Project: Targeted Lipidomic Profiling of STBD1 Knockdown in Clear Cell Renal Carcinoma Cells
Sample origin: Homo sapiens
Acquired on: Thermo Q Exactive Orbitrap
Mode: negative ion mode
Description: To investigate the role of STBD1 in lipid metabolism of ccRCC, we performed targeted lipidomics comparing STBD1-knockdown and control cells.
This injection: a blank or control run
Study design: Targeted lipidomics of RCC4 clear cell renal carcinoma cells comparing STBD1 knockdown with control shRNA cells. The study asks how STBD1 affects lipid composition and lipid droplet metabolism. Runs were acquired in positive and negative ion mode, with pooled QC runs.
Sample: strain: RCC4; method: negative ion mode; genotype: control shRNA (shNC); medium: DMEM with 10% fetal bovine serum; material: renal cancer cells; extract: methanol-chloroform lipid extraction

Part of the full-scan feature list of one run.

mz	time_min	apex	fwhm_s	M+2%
433.1134	3.90	4.5e4	8	-
390.1275	3.90	4.4e4	8	37
508.8769	3.90	4.3e4	26	-
464.8789	3.90	4.2e4	26	-
354.1507	3.90	4.0e4	10	-
371.9011	3.90	3.8e4	14	-
221.1545	3.90	3.2e4	13	-
384.8849	3.90	2.8e4	13	-
326.9037	3.90	2.7e4	12	-
430.1141	3.90	2.7e4	10	-
386.8625	3.90	2.6e4	25	-
514.1337	3.90	2.6e4	11	-
431.1131	3.90	2.6e4	10	-
530.8671	3.90	2.3e4	34	-
536.8847	3.90	2.0e4	25	-
712.8395	3.90	1.9e4	13	-
384.8624	3.90	1.9e4	18	-
330.8996	3.90	1.9e4	21	-
566.9027	3.90	1.9e4	11	-
376.9039	3.90	1.9e4	14	-
498.1389	3.90	1.8e4	6	-
515.1354	3.90	1.8e4	8	-
241.1082	3.90	1.7e4	12	-
312.8854	3.90	1.6e4	15	-
432.1146	3.90	1.6e4	8	-
575.8638	3.90	1.5e4	23	-
400.9095	3.90	1.5e4	13	-
453.9265	3.90	1.4e4	16	-
522.8371	3.90	1.4e4	33	-
352.9119	3.90	1.4e4	11	-
398.1616	3.90	1.3e4	13	-
516.8481	3.90	1.3e4	14	-
204.9401	3.90	1.3e4	16	-
260.8739	3.90	1.2e4	32	-
372.1380	3.90	1.2e4	8	-
249.9642	3.90	1.2e4	18	-
322.8872	3.90	1.2e4	8	-
452.8493	3.90	1.1e4	14	-
684.7601	3.90	1.1e4	21	-
287.2232	3.90	1.0e4	26	-
392.8701	3.90	1.0e4	22	-
318.8751	3.90	1.0e4	22	-
396.8914	3.92	8.4e4	24	-
255.2330	3.92	6.9e4	14	-
394.8911	3.92	6.4e4	24	-
265.1482	3.92	5.0e4	27	-
304.9145	3.92	4.6e4	22	-
328.9040	3.92	4.6e4	24	-
649.3899	3.92	4.5e4	11	-
440.8896	3.92	3.8e4	21	-
576.8645	3.92	3.8e4	21	-
390.9020	3.92	3.7e4	28	-
398.2134	3.92	3.2e4	10	-
398.8868	3.92	3.0e4	24	-
427.1147	3.92	2.8e4	8	-
594.8379	3.92	2.6e4	24	-
526.8502	3.92	2.6e4	24	-
458.8629	3.92	2.2e4	19	-
507.8762	3.92	2.2e4	24	-
365.8879	3.92	2.2e4	12	-
520.8595	3.92	2.1e4	12	-
444.8918	3.92	2.1e4	12	-
427.8589	3.92	1.9e4	19	-
424.9108	3.92	1.9e4	8	-
466.8742	3.92	1.8e4	27	-
485.3485	3.92	1.8e4	11	-
442.1668	3.92	1.8e4	8	-
226.9661	3.92	1.8e4	14	-
375.8784	3.92	1.7e4	31	-
323.2207	3.92	1.7e4	8	-
445.8318	3.92	1.6e4	16	-
473.3070	3.92	1.6e4	46	-
666.8428	3.92	1.6e4	11	-
203.0599	3.92	1.5e4	11	-
402.8851	3.92	1.5e4	20	-
604.8722	3.92	1.5e4	27	-
456.8619	3.92	1.4e4	29	-
534.8619	3.92	1.4e4	24	-
231.8711	3.92	1.4e4	16	-
288.9365	3.92	1.3e4	23	-
317.9517	3.92	1.2e4	14	-
207.9309	3.92	1.2e4	33	-
289.8857	3.92	1.2e4	20	-
603.8121	3.92	1.2e4	19	-
289.1296	3.92	1.2e4	17	-
434.1438	3.92	1.2e4	8	-
312.9112	3.92	1.1e4	14	-
432.8657	3.92	1.1e4	22	-
227.8941	3.92	1.1e4	16	-
202.9392	3.92	1.0e4	9	-
298.8876	3.92	1.0e4	21	-
421.2271	3.92	1.0e4	31	-
239.9029	3.95	4.8e4	24	-
236.1053	3.95	4.6e4	13	-
532.8664	3.95	3.6e4	13	-
372.9022	3.95	2.9e4	11	-
462.8793	3.95	2.7e4	25	-
239.9493	3.95	2.6e4	30	-
600.8543	3.95	2.5e4	31	-
526.8761	3.95	2.3e4	11	-
